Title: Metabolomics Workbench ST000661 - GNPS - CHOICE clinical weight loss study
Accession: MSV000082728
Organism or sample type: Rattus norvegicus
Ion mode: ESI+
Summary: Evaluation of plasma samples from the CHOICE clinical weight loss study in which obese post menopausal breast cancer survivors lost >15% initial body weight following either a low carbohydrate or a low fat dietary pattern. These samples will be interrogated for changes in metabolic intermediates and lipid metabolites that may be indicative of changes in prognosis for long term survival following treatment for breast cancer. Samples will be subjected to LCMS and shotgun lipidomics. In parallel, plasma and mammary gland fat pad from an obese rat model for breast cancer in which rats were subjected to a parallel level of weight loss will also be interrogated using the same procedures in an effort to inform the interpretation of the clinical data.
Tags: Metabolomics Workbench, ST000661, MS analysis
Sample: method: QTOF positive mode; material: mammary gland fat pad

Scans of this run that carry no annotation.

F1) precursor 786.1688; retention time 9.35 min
70-100% at m/z 265.2651 / 264.2693 / 503.4777.
30-70% at m/z 767.6089 / 184.0731 / 262.2551 / 487.3946 / 503.4080 / 491.4249 / 491.4108 / 263.2551 / 782.5453.
10-30% at m/z 502.4883 / 439.3846 / 513.3918.

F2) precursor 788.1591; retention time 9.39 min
70-100% at m/z 491.4089 / 599.5015.
30-70% at m/z 771.6466 / 489.3919.
10-30% at m/z 601.5164 / 264.2703 / 493.4241.
0-10% at m/z 573.4787 / 502.4968 / 753.6340 / 262.2524 / 575.5104 / 490.3889 / 571.4667 / 263.2362 / 519.4590 / 515.4111 / 184.0733 / 280.2646.

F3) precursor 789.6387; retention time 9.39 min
70-100% at m/z 492.4127 / 600.5062.
30-70% at m/z 491.4095 / 772.6519 / 602.5212.
10-30% at m/z 599.5027 / 490.3971 / 489.3937 / 494.4279 / 601.5190.
0-10% at m/z 493.4245 / 572.4744 / 574.4893 / 754.6421 / 520.4432 / 518.4276 / 263.2372 / 516.4126 / 576.5043.

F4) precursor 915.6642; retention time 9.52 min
70-100% at m/z 616.5010 / 898.7549 / 602.5219 / 618.5156.
30-70% at m/z 615.4966 / 601.5177 / 617.5141 / 880.7444.
10-30% at m/z 604.5355 / 614.4829 / 600.5056 / 603.5348.
0-10% at m/z 277.2165 / 613.4840 / 599.5026 / 772.6158 / 598.4893 / 897.7581 / 597.4863 / 279.2332 / 491.3718.

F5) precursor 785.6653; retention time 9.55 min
70-100% at m/z 785.6613.
30-70% at m/z 264.2688.
10-30% at m/z 184.0730 / 502.4979 / 265.2720.
0-10% at m/z 503.4994 / 626.5217 / 503.4066 / 520.5071 / 185.0795 / 783.2352 / 767.6219 / 751.5252 / 529.5086 / 599.4992 / 543.4595.

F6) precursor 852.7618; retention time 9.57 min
70-100% at m/z 579.4948 / 852.7641.
30-70% at m/z 519.4408 / 551.5043.
10-30% at m/z 505.4226 / 834.7697 / 599.5012 / 578.5243 / 537.4829 / 555.4445 / 543.4401 / 593.5132 / 577.5223 / 552.5067 / 507.4404 / 531.4426 / 547.4697 / 623.5071 / 522.5240 / 835.7383.
0-10% at m/z 337.2737 / 835.6949 / 835.6693 / 545.4581 / 264.2708 / 607.5381 / 593.4872 / 835.7634.

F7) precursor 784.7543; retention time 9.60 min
70-100% at m/z 784.7535.
30-70% at m/z 264.2699.
10-30% at m/z 502.4987.
0-10% at m/z 262.2538 / 528.5126 / 280.2651 / 500.4840 / 184.0744.

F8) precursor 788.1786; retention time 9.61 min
70-100% at m/z 264.2685.
30-70% at m/z 502.4960.
10-30% at m/z 265.2737 / 504.5082 / 505.5124 / 262.2528 / 500.4769 / 184.0749.
0-10% at m/z 503.5046 / 601.5178 / 266.2852 / 280.2791.

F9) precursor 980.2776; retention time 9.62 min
70-100% at m/z 980.2776 / 921.7491.
10-30% at m/z 503.1094 / 429.0908 / 355.0713 / 281.0538.
0-10% at m/z 604.5316 / 639.5222 / 603.5427 / 341.0217 / 603.5224 / 221.0834 / 639.4945 / 415.0327 / 725.1724 / 637.4757.

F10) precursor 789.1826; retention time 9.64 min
70-100% at m/z 561.4899 / 481.4236 / 491.4053.
30-70% at m/z 589.5166 / 519.4443 / 547.4746.
10-30% at m/z 575.4915 / 760.7668 / 506.4899 / 599.5020 / 268.2664 / 493.4290 / 517.4384 / 522.5336 / 504.5087 / 479.4057 / 184.0737 / 550.5336 / 250.2551 / 505.4211 / 266.2849 / 519.4229.
0-10% at m/z 263.2402 / 533.4571 / 256.2710 / 605.5385 / 603.5408 / 601.5334.

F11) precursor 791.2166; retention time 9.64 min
70-100% at m/z 493.4254 / 601.5182 / 491.4098.
30-70% at m/z 517.4263 / 575.5049.
10-30% at m/z 573.4871 / 495.4402 / 519.4402 / 603.5323 / 773.6641 / 545.4562.
0-10% at m/z 547.4717 / 489.3940 / 263.2379 / 602.5239.

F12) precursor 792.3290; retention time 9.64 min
70-100% at m/z 494.4268 / 602.5227.
30-70% at m/z 492.4132 / 493.4231 / 491.4109 / 518.4296 / 576.5060.
10-30% at m/z 574.4904 / 603.5283 / 495.4366 / 601.5178 / 575.5026 / 604.5369 / 517.4279 / 520.4468 / 774.6602 / 519.4359 / 496.4471 / 546.4527.
0-10% at m/z 490.3959 / 573.4880 / 775.6725 / 548.4744 / 577.5103 / 489.3925 / 547.4619 / 545.4631 / 263.2391.

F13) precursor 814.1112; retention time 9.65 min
70-100% at m/z 795.6418.
30-70% at m/z 184.0733.
10-30% at m/z 264.2709 / 263.2648 / 467.4206 / 541.4326 / 795.6744.
0-10% at m/z 262.2588 / 628.5208 / 625.5159 / 601.5100 / 599.5016 / 519.4362 / 491.3954.

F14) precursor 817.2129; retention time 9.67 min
70-100% at m/z 519.4399 / 599.5018.
10-30% at m/z 799.6786 / 517.4250 / 601.5164 / 521.4567.
0-10% at m/z 263.2377 / 545.4554 / 571.4713 / 547.4705 / 573.4864 / 781.6682.

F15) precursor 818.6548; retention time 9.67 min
70-100% at m/z 520.4443 / 521.4472 / 601.5098.
30-70% at m/z 600.5064 / 801.6866 / 519.4393.
10-30% at m/z 599.5024 / 518.4283 / 603.5242.
0-10% at m/z 522.4590 / 602.5214 / 523.4632 / 783.6759 / 573.4802 / 517.4241 / 263.2372 / 816.1128 / 800.6839 / 547.4643 / 575.4926 / 264.2409 / 549.4786.

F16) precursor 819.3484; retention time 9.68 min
70-100% at m/z 521.4473 / 520.4442 / 601.5092.
30-70% at m/z 600.5063 / 801.6876 / 519.4395.
10-30% at m/z 522.4556 / 599.5021 / 602.5184 / 603.5264.
0-10% at m/z 518.4290 / 523.4599 / 802.6898 / 573.4796 / 547.4650 / 783.6741 / 263.2374.

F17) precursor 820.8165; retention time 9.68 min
70-100% at m/z 522.4492 / 521.4452.
30-70% at m/z 603.5140 / 803.6918 / 602.5096 / 523.4532 / 520.4417 / 601.5093.
10-30% at m/z 519.4340 / 600.5013.
0-10% at m/z 604.5226 / 605.5253 / 524.4664 / 785.6794 / 549.4724 / 547.4648 / 575.4895 / 577.5060 / 802.6930 / 263.2341 / 548.4615 / 264.2383 / 518.4254.

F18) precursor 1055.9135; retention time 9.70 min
70-100% at m/z 1055.9082.
10-30% at m/z 603.5352 / 605.5490 / 601.5231 / 920.7293 / 621.5360 / 620.5320.
0-10% at m/z 1037.8521 / 618.5027 / 619.5253 / 599.5013 / 905.7368 / 577.5157 / 195.0381 / 647.5318 / 611.5879 / 1038.9113 / 895.7221 / 281.2545 / 573.4966 / 622.5591 / 604.5535 / 576.5076 / 265.2692 / 467.3730 / 885.8033 / 336.2672 / 631.6232.

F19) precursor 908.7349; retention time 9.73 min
70-100% at m/z 891.7036.
30-70% at m/z 577.5189 / 591.5295.
10-30% at m/z 617.5125 / 635.5192 / 603.5305 / 599.4975 / 579.5290 / 575.5099 / 605.5544 / 593.5378 / 607.4917 / 609.5194 / 617.5366 / 589.5241 / 873.7798 / 611.4642 / 591.4916.
0-10% at m/z 890.7063 / 339.2880 / 313.2753 / 857.7518 / 589.4780 / 609.4456 / 578.5170 / 592.5446 / 891.7992 / 621.5319.

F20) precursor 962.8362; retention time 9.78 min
70-100% at m/z 962.8325.
30-70% at m/z 633.5806 / 927.7966 / 615.4944.
10-30% at m/z 911.8029 / 645.5419 / 599.5012 / 944.8173.
0-10% at m/z 909.7915 / 277.2166 / 651.5316 / 643.5254 / 893.7892 / 925.7798 / 925.7452 / 909.8407 / 627.5317 / 629.5305 / 604.5328 / 661.5325 / 625.5163 / 589.4869 / 601.5120 / 629.5601 / 523.4407 / 576.5137 / 605.5517 / 945.7472.

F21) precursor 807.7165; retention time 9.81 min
70-100% at m/z 575.5013 / 495.4391 / 519.4391 / 547.4709 / 493.4242.
30-70% at m/z 807.7082 / 603.5318 / 521.4561.
10-30% at m/z 549.4856 / 263.2366 / 577.5160 / 491.4060 / 239.2376 / 183.1755.
0-10% at m/z 265.2528 / 789.7791 / 211.2057 / 319.2654 / 245.2286 / 123.1188 / 313.2763 / 257.2108 / 337.2740 / 573.6854 / 135.1192 / 155.1445 / 576.5117 / 161.1346.

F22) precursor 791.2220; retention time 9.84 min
70-100% at m/z 575.5007 / 519.4361.
30-70% at m/z 495.4346.
10-30% at m/z 547.4707 / 493.4331 / 491.3985 / 491.4228 / 491.4141 / 547.4916.
0-10% at m/z 517.4111 / 184.0713 / 601.5307 / 573.4932 / 493.4127.

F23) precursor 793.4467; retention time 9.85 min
70-100% at m/z 576.5056 / 495.4406 / 519.4400 / 520.4431 / 575.5024 / 496.4439.
30-70% at m/z 548.4748 / 547.4710.
10-30% at m/z 604.5370 / 493.4253 / 603.5336 / 494.4268 / 491.4091 / 492.4118.
0-10% at m/z 522.4564 / 263.2371 / 521.4556 / 578.5219 / 577.5190.

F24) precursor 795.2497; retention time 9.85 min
70-100% at m/z 577.5076 / 496.4435.
30-70% at m/z 497.4454 / 520.4428 / 521.4469 / 576.5048 / 495.4359.
10-30% at m/z 548.4752 / 549.4794 / 605.5411 / 519.4399 / 493.4200 / 604.5393 / 575.5036 / 494.4273.
0-10% at m/z 492.4134 / 522.4597 / 547.4691 / 777.6813 / 523.4584 / 578.5220 / 263.2357.

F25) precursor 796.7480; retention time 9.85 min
70-100% at m/z 522.4493 / 498.4480 / 578.5131 / 497.4464 / 521.4470 / 579.5139.
30-70% at m/z 523.4521 / 577.5070 / 496.4417 / 499.4510 / 495.4348 / 550.4823 / 520.4385 / 606.5426.
10-30% at m/z 607.5485 / 551.4793 / 494.4231 / 655.5574 / 549.4764 / 576.5049 / 605.5386 / 493.4180 / 524.4589.
0-10% at m/z 246.2307 / 492.4062 / 265.2412 / 604.5219 / 548.4698.

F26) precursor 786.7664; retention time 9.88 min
70-100% at m/z 786.7701.
30-70% at m/z 184.0745 / 264.2689.
10-30% at m/z 502.5000.
0-10% at m/z 530.5255 / 489.3984 / 502.5319 / 601.5248 / 614.5104.

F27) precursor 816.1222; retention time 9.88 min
70-100% at m/z 184.0749.
30-70% at m/z 262.2524 / 263.2575 / 264.2779 / 265.2736.
10-30% at m/z 264.2642 / 530.5290 / 601.5209 / 559.5446 / 356.0784 / 532.5355.
0-10% at m/z 614.6006 / 533.5370 / 355.0782.

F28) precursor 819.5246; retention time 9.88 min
70-100% at m/z 602.5228 / 522.4596 / 521.4565 / 520.4447.
30-70% at m/z 519.4411 / 601.5189 / 574.4911 / 548.4754.
10-30% at m/z 546.4603 / 576.5073 / 802.7000 / 547.4717 / 573.4871 / 545.4575 / 575.5033.
0-10% at m/z 263.2379 / 784.6880 / 817.1210.

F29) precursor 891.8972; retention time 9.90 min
70-100% at m/z 578.5221 / 618.5195.
30-70% at m/z 874.7531 / 579.5247 / 577.5173 / 576.5063 / 580.5284 / 592.5023 / 617.5131.
10-30% at m/z 575.5043 / 591.4988 / 604.5419 / 603.5306 / 605.5441.
0-10% at m/z 873.6997 / 856.7474 / 602.5149 / 611.4636 / 590.4894 / 606.5590 / 663.4102 / 619.5178 / 339.2880 / 611.3918 / 611.4983 / 517.4196 / 547.4704 / 873.8554.

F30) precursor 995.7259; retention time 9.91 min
70-100% at m/z 195.0371.
30-70% at m/z 995.7273.
10-30% at m/z 648.5024.
0-10% at m/z 116.9697 / 978.7811 / 674.5241 / 650.5220 / 647.4995.

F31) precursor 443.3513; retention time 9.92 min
70-100% at m/z 443.3496.
30-70% at m/z 165.0916 / 425.3401.
10-30% at m/z 415.3564 / 205.1210 / 123.1163 / 149.0966.
0-10% at m/z 137.0826 / 125.0955 / 191.1099 / 165.1301 / 135.1185 / 177.0939 / 95.0952 / 361.2746.

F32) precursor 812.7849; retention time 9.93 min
70-100% at m/z 812.7831.
10-30% at m/z 262.2549 / 612.6050 / 627.5452.
0-10% at m/z 184.0736 / 264.2695 / 570.4625 / 341.3095 / 556.5497 / 532.4367 / 528.5101 / 778.5695 / 612.6486 / 186.0796 / 584.5721 / 531.4587 / 264.2950 / 462.4148 / 810.1279 / 810.2011.

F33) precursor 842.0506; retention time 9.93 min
70-100% at m/z 561.5659 / 184.0739 / 547.4852.
30-70% at m/z 262.2593 / 263.2546 / 277.2163 / 557.5544 / 264.2664 / 547.4521 / 267.2807 / 599.4954 / 586.5817 / 585.4729 / 584.5892 / 812.6564 / 266.2726.
10-30% at m/z 613.4863 / 503.4934 / 587.5671 / 558.5557 / 535.4759 / 560.5622 / 265.2676 / 263.2642 / 83.0851.
0-10% at m/z 264.2818.

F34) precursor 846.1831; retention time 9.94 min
70-100% at m/z 548.4756 / 600.5074.
30-70% at m/z 547.4726 / 828.7155.
10-30% at m/z 599.5036 / 574.4910.
0-10% at m/z 546.4601 / 602.5218 / 550.4913 / 572.4756 / 576.5062 / 545.4567 / 573.4880.

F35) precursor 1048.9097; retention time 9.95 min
70-100% at m/z 1048.9113.
10-30% at m/z 195.0371 / 630.6182.
0-10% at m/z 264.2698 / 648.6268 / 632.6374 / 196.0409 / 602.5921 / 618.6166 / 116.9700 / 1030.9023.

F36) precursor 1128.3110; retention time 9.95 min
70-100% at m/z 1128.3167.
10-30% at m/z 429.0896 / 355.0715.
0-10% at m/z 281.0526 / 503.1077 / 221.0851 / 1111.2822 / 341.0197 / 295.1046 / 415.0377 / 577.1273 / 207.0338 / 369.1241 / 1124.7299 / 267.0001 / 147.0679 / 651.1437 / 489.0557.

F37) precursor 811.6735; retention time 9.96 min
70-100% at m/z 811.6777.
10-30% at m/z 509.4566.
0-10% at m/z 561.4840 / 547.4735 / 575.4987 / 184.0747 / 507.4373 / 533.4576 / 589.5224 / 603.5537 / 285.2395 / 533.4916 / 531.4518 / 535.4778 / 519.4626 / 263.2436 / 809.0770 / 519.4155 / 519.4339 / 777.6680 / 185.0757 / 611.5012 / 531.4151 / 521.4467 / 225.2220.

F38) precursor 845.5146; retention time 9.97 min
70-100% at m/z 548.4745 / 547.4711 / 600.5064.
30-70% at m/z 828.7123 / 599.5022.
10-30% at m/z 572.4744 / 576.5032 / 550.4915 / 571.4722 / 574.4900 / 549.4853 / 827.7117 / 546.4593 / 575.5016 / 573.4871.
0-10% at m/z 545.4576 / 602.5237 / 601.5212 / 810.7051 / 263.2388.

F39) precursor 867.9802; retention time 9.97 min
70-100% at m/z 853.7195 / 586.5779.
30-70% at m/z 594.5165 / 552.5103 / 263.2565 / 262.2557 / 573.4838.
10-30% at m/z 579.5079 / 587.5755 / 850.7665 / 587.4785 / 593.5076 / 264.2596 / 551.4988 / 849.7111 / 577.5264 / 611.4780 / 601.5292 / 599.5013 / 584.5768 / 578.5184 / 753.5785.
0-10% at m/z 491.3956 / 849.6860 / 575.4947 / 612.6058 / 611.4543 / 600.5089.

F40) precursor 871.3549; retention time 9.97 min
70-100% at m/z 573.4883.
30-70% at m/z 599.5038.
10-30% at m/z 853.7273 / 575.5027 / 597.4878.
0-10% at m/z 574.4927 / 571.4730 / 601.5189 / 600.5076 / 854.7280.

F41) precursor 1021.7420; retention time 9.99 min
70-100% at m/z 599.5042.
30-70% at m/z 623.5045 / 195.0359 / 1021.7351.
10-30% at m/z 337.2729.
0-10% at m/z 920.7712 / 573.4824 / 649.5081 / 605.5539 / 601.5217 / 203.1828 / 269.2307 / 903.7468 / 287.2357 / 700.5426 / 263.2341 / 621.4868 / 116.9689 / 175.1485 / 699.5311.

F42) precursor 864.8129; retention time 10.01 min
70-100% at m/z 864.8137.
10-30% at m/z 577.5188 / 262.2531 / 605.5466 / 584.5755.
0-10% at m/z 535.4699 / 573.4883 / 584.4719 / 575.5026 / 847.7393 / 587.5039 / 622.4868 / 862.0734 / 601.5397 / 551.5051 / 861.9893 / 577.5612 / 364.3684 / 547.4711 / 533.4652 / 561.5218 / 561.4800 / 549.4862 / 586.5883 / 583.4784 / 265.2527 / 559.4763 / 245.2287.

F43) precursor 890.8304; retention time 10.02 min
70-100% at m/z 890.8362.
10-30% at m/z 262.2534 / 610.5924 / 603.5331 / 575.5058.
0-10% at m/z 577.5203 / 617.5153 / 612.6033 / 264.2681 / 593.5123 / 575.5313 / 875.7264 / 608.5729 / 591.4925 / 873.7348 / 872.7189 / 495.4380 / 875.6897 / 605.5323 / 337.2759 / 578.5146 / 872.8558 / 577.5037 / 262.2815 / 608.6006 / 121.1082 / 549.4982 / 873.7684.

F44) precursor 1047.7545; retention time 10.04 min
70-100% at m/z 195.0363.
30-70% at m/z 1047.7438.
10-30% at m/z 649.5193.
0-10% at m/z 987.6563 / 116.9687 / 558.4308.

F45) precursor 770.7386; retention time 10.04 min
70-100% at m/z 496.4439 / 497.4471.
30-70% at m/z 525.4769 / 553.5071 / 524.4760 / 552.5114 / 495.4404.
10-30% at m/z 469.4204 / 581.5409 / 468.4132 / 580.5372 / 467.4095 / 523.4696.
0-10% at m/z 629.5517 / 551.4970.

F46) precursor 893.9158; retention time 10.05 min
70-100% at m/z 879.7422.
30-70% at m/z 599.5002.
10-30% at m/z 875.7047 / 613.4788 / 606.5564 / 876.7637 / 620.5352 / 611.4649 / 601.5225 / 605.5458 / 861.7273.
0-10% at m/z 612.6021 / 619.5216 / 767.6262 / 337.2757 / 525.4651 / 631.4960 / 339.2938 / 611.5980 / 277.2164 / 594.5112 / 795.6554 / 275.1983 / 289.2581 / 617.5275 / 261.2175 / 578.5193 / 577.5252.

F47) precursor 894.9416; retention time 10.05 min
70-100% at m/z 549.4869 / 577.5190.
30-70% at m/z 621.4876 / 877.7276.
10-30% at m/z 575.5021 / 623.5008 / 597.4867 / 547.4721 / 579.5325 / 599.5010 / 573.4853 / 313.2745 / 649.5154 / 621.5423 / 603.5316 / 595.4677.
0-10% at m/z 311.2378 / 593.5143 / 551.5023 / 339.2895 / 891.9131 / 629.4750.

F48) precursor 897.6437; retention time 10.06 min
70-100% at m/z 600.5057 / 599.5023 / 880.7449.
30-70% at m/z 602.5206.
10-30% at m/z 598.4909 / 601.5192 / 597.4874.
0-10% at m/z 862.7354 / 879.7432 / 263.2378 / 337.2741 / 894.9248.

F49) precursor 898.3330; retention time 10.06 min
70-100% at m/z 600.5067.
30-70% at m/z 599.5032 / 880.7468.
10-30% at m/z 602.5214 / 598.4908.
0-10% at m/z 601.5175 / 597.4872 / 862.7349.

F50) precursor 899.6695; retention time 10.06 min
70-100% at m/z 601.5103 / 602.5143.
30-70% at m/z 882.7529 / 600.5052.
10-30% at m/z 599.4987 / 603.5232 / 604.5262.
0-10% at m/z 881.7507 / 598.4905 / 864.7414.

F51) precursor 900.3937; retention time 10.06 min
70-100% at m/z 601.5089 / 602.5143.
30-70% at m/z 882.7515 / 600.5000.
10-30% at m/z 599.4969 / 603.5237 / 604.5282.
0-10% at m/z 598.4911 / 883.7708 / 339.2823.
